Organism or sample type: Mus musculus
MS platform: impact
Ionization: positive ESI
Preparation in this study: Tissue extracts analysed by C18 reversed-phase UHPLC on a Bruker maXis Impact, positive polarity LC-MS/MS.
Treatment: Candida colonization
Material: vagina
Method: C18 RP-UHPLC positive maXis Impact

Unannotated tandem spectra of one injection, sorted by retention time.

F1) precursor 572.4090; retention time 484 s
(563.382, 32%);(505.340, 43%);(447.297, 62%);(389.255, 66%);(369.359, 55%)
(368.356, 34%);(331.212, 36%);(313.200, 33%);(175.134, 77%);(117.092, 100%)

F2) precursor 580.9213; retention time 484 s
(577.889, 28%);(577.385, 29%);(506.365, 55%);(505.338, 27%);(447.293, 36%)
(389.255, 48%);(387.208, 35%);(337.208, 100%);(175.134, 68%);(117.092, 68%)

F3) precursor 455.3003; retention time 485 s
(455.302, 100%);(437.284, 7%);(405.216, 14%);(347.178, 23%);(307.147, 15%)
(249.105, 13%);(232.134, 19%);(203.114, 26%);(191.061, 7%);(174.093, 10%)

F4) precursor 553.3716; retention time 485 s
(553.372, 100%);(551.367, 1%);(550.861, 1%);(550.362, 1%);(532.350, 1%)
(506.366, 2%);(503.827, 1%);(503.324, 2%);(338.209, 1%);(337.210, 3%)

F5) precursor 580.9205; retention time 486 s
(563.384, 48%);(561.360, 44%);(506.353, 47%);(505.340, 62%);(447.299, 100%)
(389.252, 93%);(371.245, 40%);(331.216, 61%);(175.135, 84%);(117.093, 82%)

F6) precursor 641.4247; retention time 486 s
(641.426, 100%);(639.919, 1%);(639.401, 7%);(638.385, 1%);(613.428, 1%)
(612.927, 1%);(612.425, 2%);(371.212, 1%);(184.075, 1%);(117.055, 1%)

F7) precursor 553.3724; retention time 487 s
(553.372, 100%);(550.864, 1%);(550.361, 1%);(532.852, 1%);(532.350, 2%)
(506.371, 1%);(503.829, 1%);(503.325, 1%);(337.208, 1%);(157.123, 1%)

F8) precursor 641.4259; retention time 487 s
(641.427, 100%);(639.401, 5%);(638.394, 1%);(612.926, 2%);(612.427, 2%)
(223.111, 1%);(184.077, 1%);(117.056, 2%)

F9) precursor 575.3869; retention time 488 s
(575.386, 100%);(563.384, 8%);(505.341, 13%);(447.298, 16%);(389.256, 15%)
(371.246, 5%);(331.213, 8%);(313.202, 5%);(175.135, 7%);(117.092, 13%)

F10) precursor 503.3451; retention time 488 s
(503.346, 100%);(501.384, 16%);(380.277, 2%);(371.772, 4%);(371.268, 8%)
(362.266, 5%);(264.271, 6%);(251.086, 2%);(184.075, 2%);(157.122, 2%)

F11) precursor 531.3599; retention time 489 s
(531.359, 100%);(529.350, 1%);(528.849, 1%);(528.671, 1%);(528.344, 2%)
(528.007, 1%);(510.834, 1%);(510.339, 2%);(157.125, 1%)

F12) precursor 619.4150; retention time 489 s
(619.413, 100%);(617.416, 8%);(584.408, 10%);(583.903, 24%);(583.402, 31%)
(558.025, 15%);(540.012, 51%);(477.997, 19%);(476.000, 10%);(455.992, 8%)

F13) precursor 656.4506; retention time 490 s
(656.451, 100%);(654.758, 1%);(654.723, 1%);(654.436, 1%);(653.926, 3%)
(653.418, 4%);(652.917, 4%);(619.407, 1%);(184.074, 2%);(157.124, 1%)

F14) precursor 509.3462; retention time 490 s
(509.346, 100%);(506.833, 1%);(506.339, 1%);(488.823, 1%);(488.322, 1%)
(371.773, 1%);(371.270, 1%);(264.272, 1%);(184.075, 1%)

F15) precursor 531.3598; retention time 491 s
(531.359, 100%);(528.859, 1%);(528.343, 1%);(510.838, 1%);(510.334, 2%)
(184.077, 1%);(101.062, 1%)

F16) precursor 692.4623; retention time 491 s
(692.463, 100%);(690.749, 5%);(690.416, 5%);(690.125, 3%);(690.086, 4%)
(689.794, 4%);(689.454, 4%);(656.453, 3%);(184.076, 5%);(157.126, 2%)

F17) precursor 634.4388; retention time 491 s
(634.438, 100%);(632.717, 1%);(632.379, 2%);(631.420, 1%);(631.077, 1%)
(581.252, 2%);(184.075, 1%);(157.124, 1%);(117.092, 1%);(117.056, 2%)

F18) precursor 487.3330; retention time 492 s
(487.333, 100%);(484.827, 1%);(484.324, 1%);(466.812, 1%);(466.306, 2%)

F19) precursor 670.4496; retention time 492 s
(670.450, 100%);(667.744, 1%);(667.413, 2%);(667.075, 3%);(666.740, 1%)
(649.424, 1%);(634.939, 2%);(634.438, 3%);(184.075, 1%);(157.125, 2%)

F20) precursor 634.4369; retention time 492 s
(634.438, 100%);(632.377, 1%);(632.047, 1%);(631.419, 2%);(631.077, 1%)
(581.252, 2%);(525.189, 1%);(184.074, 1%);(157.124, 2%);(117.092, 1%)

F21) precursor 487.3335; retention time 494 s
(487.333, 100%);(484.826, 1%);(484.324, 1%);(466.812, 1%);(466.309, 2%)

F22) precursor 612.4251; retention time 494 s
(612.426, 100%);(609.417, 1%);(117.093, 1%)

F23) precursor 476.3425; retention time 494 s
(429.287, 39%);(411.277, 22%);(371.247, 47%);(353.235, 32%);(307.114, 14%)
(295.194, 29%);(251.050, 13%);(157.124, 100%);(115.077, 28%);(99.082, 26%)

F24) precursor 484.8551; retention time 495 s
(482.427, 18%);(467.314, 11%);(466.812, 40%);(466.310, 100%);(405.222, 13%)
(347.180, 22%);(307.148, 12%);(203.115, 16%);(157.125, 16%);(142.941, 14%)

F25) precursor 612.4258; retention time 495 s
(612.426, 100%)

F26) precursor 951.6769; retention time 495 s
(951.678, 100%)

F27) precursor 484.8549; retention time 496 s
(482.430, 14%);(466.813, 28%);(466.310, 100%);(405.221, 12%);(347.179, 14%)
(307.146, 12%);(289.134, 13%);(232.137, 12%);(203.116, 24%);(157.125, 13%)

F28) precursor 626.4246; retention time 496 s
(626.424, 100%);(624.047, 5%);(623.394, 1%);(623.044, 16%);(605.404, 1%)
(541.018, 1%);(479.000, 1%);(157.124, 1%);(117.094, 1%);(99.082, 1%)

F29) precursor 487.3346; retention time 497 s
(487.335, 100%);(484.828, 1%);(484.326, 1%);(466.815, 1%);(466.311, 1%)

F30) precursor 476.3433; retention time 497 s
(469.322, 21%);(430.292, 14%);(429.290, 60%);(411.279, 17%);(371.249, 58%)
(353.237, 43%);(295.194, 41%);(157.125, 100%);(115.077, 33%);(99.083, 33%)
